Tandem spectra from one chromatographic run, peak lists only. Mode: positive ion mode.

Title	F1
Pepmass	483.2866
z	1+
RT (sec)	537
m/e        Abund
=====================
483.2852   999
184.8889   370
346.7894   176
64.9777    119
89.0596    101
387.4708   89
165.8928   85
END

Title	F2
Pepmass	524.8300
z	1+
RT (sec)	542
m/e        Abund
=====================
184.8889   999
252.8763   454
320.8643   252
105.1337   46
78.9226    36
END

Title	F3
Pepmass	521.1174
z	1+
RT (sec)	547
m/e        Abund
=====================
299.0610   999
223.0638   737
225.0429   613
281.0512   217
227.0213   119
283.0309   78
80.9481    71
91.0572    70
90.9763    70
518.7469   65
64.9370    61
73.0470    60
108.1322   50
115.0347   47
END

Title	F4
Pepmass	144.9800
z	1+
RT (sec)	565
m/e        Abund
=====================
121.9662   999
62.9295    196
103.9556   120
144.9821   57
END

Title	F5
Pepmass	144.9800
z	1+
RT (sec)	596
m/e        Abund
=====================
121.9662   999
62.9295    199
103.9556   132
144.9822   54
END

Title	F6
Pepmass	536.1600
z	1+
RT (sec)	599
m/e        Abund
=====================
299.0612   999
167.0555   392
149.0449   206
91.0574    204
73.0471    132
344.9765   121
281.0504   111
300.0620   107
239.0947   92
415.0376   87
359.0287   67
283.0301   59
225.0428   56
223.0636   51
END

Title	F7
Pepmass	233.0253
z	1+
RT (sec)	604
m/e        Abund
=====================
104.0083   999
87.9771    659
147.0141   256
174.1279   104
174.1485   65
56.9630    49
63.9601    49
END

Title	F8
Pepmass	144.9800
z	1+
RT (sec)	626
m/e        Abund
=====================
121.9661   999
62.9294    188
103.9555   128
144.9821   62
END

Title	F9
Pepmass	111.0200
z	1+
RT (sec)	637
m/e        Abund
=====================
97.0095    999
88.0045    834
69.0449    733
70.0655    692
59.0796    366
END

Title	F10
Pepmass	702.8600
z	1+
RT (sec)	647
m/e        Abund
=====================
226.9519   999
158.9642   547
90.9767    475
362.9267   72
573.1106   55
82.0016    49
208.1239   46
132.0459   46
119.8445   41
80.0967    35
END

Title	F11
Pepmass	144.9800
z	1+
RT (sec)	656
m/e        Abund
=====================
121.9661   999
62.9295    175
103.9555   122
144.9821   63
END

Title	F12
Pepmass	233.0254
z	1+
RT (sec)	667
m/e        Abund
=====================
104.0082   999
87.9770    470
147.0137   145
105.0035   76
157.8330   62
193.8779   59
67.0384    56
89.9757    53
END

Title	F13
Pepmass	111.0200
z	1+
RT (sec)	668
m/e        Abund
=====================
70.0657    999
97.0097    997
83.0603    771
79.9824    714
83.9975    630
80.9942    620
71.9502    612
END

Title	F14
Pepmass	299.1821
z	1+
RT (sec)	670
m/e        Abund
=====================
299.1822   999
162.9978   112
253.1783   105
229.2808   58
96.0920    56
73.9339    50
END

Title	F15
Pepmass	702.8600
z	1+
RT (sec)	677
m/e        Abund
=====================
226.9518   999
90.9766    577
158.9641   574
516.6045   63
187.1487   59
294.9403   51
405.3477   49
473.3874   48
54.0522    39
55.0135    35
END

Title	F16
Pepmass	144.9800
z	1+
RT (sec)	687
m/e        Abund
=====================
121.9661   999
62.9294    183
103.9555   115
144.9821   62
END

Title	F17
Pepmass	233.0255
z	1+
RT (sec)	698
m/e        Abund
=====================
104.0083   999
87.9770    583
147.0142   126
105.0038   91
174.1288   67
82.9717    58
115.9121   55
58.9715    55
96.1107    55
84.0226    54
111.9775   49
53.0556    43
END

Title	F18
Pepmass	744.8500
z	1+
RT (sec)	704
m/e        Abund
=====================
200.9521   999
64.9778    505
336.9274   145
404.9133   54
655.7888   38
697.6858   37
52.9471    36
408.3996   34
623.5690   34
158.9642   33
214.1567   33
148.9777   32
180.9574   31
99.8950    30
END

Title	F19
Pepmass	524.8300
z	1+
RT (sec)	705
m/e        Abund
=====================
184.8890   999
252.8762   468
320.8636   280
64.9779    83
483.7132   48
123.9829   42
END

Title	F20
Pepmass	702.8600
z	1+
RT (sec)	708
m/e        Abund
=====================
226.9516   999
158.9641   620
90.9767    535
362.9256   89
294.9397   46
END

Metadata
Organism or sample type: Rattus norvegicus
Instrument: Q Exactive
Preparation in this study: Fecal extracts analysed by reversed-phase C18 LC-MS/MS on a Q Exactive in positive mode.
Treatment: prebiotic diet
Material: feces
Study: ONR Primary - Rat - fecal
MassIVE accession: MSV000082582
